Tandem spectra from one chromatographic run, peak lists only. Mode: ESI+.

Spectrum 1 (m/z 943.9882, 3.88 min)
335.191/6%
337.105/9%
385.007/8%
479.978/8%
509.018/11%
532.280/6%
537.250/6%
586.836/9%
663.281/8%
706.892/6%
779.290/6%
853.304/7%
907.146/6%
943.984/100%

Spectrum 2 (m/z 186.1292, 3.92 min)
75.028/25%
97.092/17%
103.060/16%
121.104/16%
145.090/18%
151.072/21%
163.090/23%
163.116/100%
164.130/19%
165.105/13%
167.146/10%
169.077/13%
181.126/47%
186.129/88%

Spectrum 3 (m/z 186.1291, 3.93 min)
93.030/7%
99.067/17%
127.095/6%
141.087/9%
149.138/12%
162.969/15%
163.091/10%
163.114/66%
164.118/40%
168.147/9%
181.107/10%
181.129/43%
182.078/13%
186.132/100%

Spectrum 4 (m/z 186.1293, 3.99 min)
148.181/8%
163.115/100%
164.106/29%
167.076/25%
181.107/28%
181.130/51%
181.939/18%

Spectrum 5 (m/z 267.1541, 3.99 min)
111.114/18%
113.067/12%
163.080/13%
215.008/17%
225.086/14%
245.022/18%
245.059/12%
261.127/20%
263.052/15%
267.151/100%

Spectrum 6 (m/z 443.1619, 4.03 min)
233.030/28%
233.078/100%
234.087/16%
242.951/8%
261.087/8%
267.081/10%
268.153/8%
279.222/10%
286.063/12%
321.110/11%
353.019/7%
375.040/8%
381.221/8%
400.091/9%

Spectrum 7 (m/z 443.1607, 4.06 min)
128.085/8%
130.128/6%
149.062/8%
183.086/6%
233.076/100%
234.076/22%
252.037/9%
311.069/5%
323.118/7%
357.233/5%
371.148/7%
378.268/6%
389.181/7%
419.063/6%

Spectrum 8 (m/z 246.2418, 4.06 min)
123.014/5%
124.064/14%
124.089/17%
173.073/9%
198.979/12%
203.098/9%
209.159/10%
246.239/100%

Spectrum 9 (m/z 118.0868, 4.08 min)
118.069/29%
118.090/100%
118.206/10%
118.286/5%

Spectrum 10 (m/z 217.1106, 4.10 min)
105.013/77%
105.034/100%
105.104/23%
131.976/49%
139.077/59%
144.037/18%
197.024/57%
215.018/26%

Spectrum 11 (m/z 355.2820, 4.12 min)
149.058/12%
171.116/15%
222.055/3%
267.051/12%
309.127/11%
331.301/3%
332.963/11%
353.037/9%
353.246/13%
355.279/100%

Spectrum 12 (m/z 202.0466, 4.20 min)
97.034/27%
126.024/8%
186.105/22%
189.037/19%
197.003/20%
202.050/100%

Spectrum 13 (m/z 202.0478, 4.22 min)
178.978/13%
202.046/100%

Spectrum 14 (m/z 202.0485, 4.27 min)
105.069/13%
149.063/8%
156.134/12%
181.110/15%
183.095/12%
192.955/7%
202.049/100%

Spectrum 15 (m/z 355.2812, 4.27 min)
222.061/5%
233.059/12%
307.196/25%
331.934/9%
355.279/100%

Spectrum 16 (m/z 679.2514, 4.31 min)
337.105/56%
338.105/9%
339.111/3%
365.133/100%
366.139/23%
367.141/3%

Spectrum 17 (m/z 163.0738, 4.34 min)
105.018/22%
105.034/48%
136.076/20%
163.073/100%

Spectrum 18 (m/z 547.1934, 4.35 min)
233.080/12%
234.076/2%
337.104/100%
338.112/19%
339.112/5%

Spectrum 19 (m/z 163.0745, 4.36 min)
105.034/80%
106.037/9%
163.078/100%

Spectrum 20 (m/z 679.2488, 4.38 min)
337.102/49%
338.102/8%
339.104/3%
365.013/2%
365.082/14%
365.136/100%
366.135/27%
367.148/4%

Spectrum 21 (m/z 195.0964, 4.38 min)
154.907/19%
170.955/13%
188.956/16%
195.098/100%

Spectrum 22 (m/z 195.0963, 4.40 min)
105.017/85%
109.063/80%
161.980/100%
178.164/93%
183.053/58%

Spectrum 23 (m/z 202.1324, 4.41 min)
103.076/58%
165.119/69%
178.977/100%

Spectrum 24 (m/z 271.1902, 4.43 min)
123.040/6%
128.045/6%
159.832/7%
211.190/3%
211.210/5%
247.049/6%
247.225/11%
251.102/6%
253.204/7%
271.189/100%

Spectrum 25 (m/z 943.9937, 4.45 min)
195.097/10%
267.269/10%
311.188/13%
312.787/11%
338.076/10%
339.196/11%
521.050/11%
677.816/12%
678.519/13%
731.368/11%
778.931/13%
901.016/14%
941.051/12%
943.984/100%

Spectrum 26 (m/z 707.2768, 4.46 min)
163.069/5%
217.097/6%
223.066/5%
231.027/5%
242.114/5%
252.000/6%
333.216/5%
337.103/17%
365.056/7%
365.131/100%
366.108/6%
366.144/26%
367.141/12%
409.039/6%

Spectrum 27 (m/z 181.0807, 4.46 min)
97.966/24%
101.110/7%
159.972/16%
175.954/11%
177.981/18%
181.084/100%

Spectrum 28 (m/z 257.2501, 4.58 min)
103.071/30%
117.090/39%
118.092/58%
163.076/82%
163.140/40%
164.074/36%
169.984/71%
229.083/49%
238.226/100%
239.118/14%
241.059/20%

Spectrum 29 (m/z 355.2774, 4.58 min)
149.062/13%
169.161/14%
183.097/11%
195.100/4%
215.023/14%
233.068/13%
303.163/19%
328.038/16%
333.186/6%
355.276/100%

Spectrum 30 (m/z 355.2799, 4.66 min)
88.934/81%
163.081/100%
197.004/57%
198.037/29%
217.050/70%
222.028/65%
222.995/43%
223.057/59%
227.162/54%
233.095/70%
285.036/83%
325.179/70%
353.048/60%
353.286/46%

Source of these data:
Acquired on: maXis
Study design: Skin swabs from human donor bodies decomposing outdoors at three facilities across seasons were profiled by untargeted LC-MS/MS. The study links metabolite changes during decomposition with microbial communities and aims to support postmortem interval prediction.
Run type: blank
Method: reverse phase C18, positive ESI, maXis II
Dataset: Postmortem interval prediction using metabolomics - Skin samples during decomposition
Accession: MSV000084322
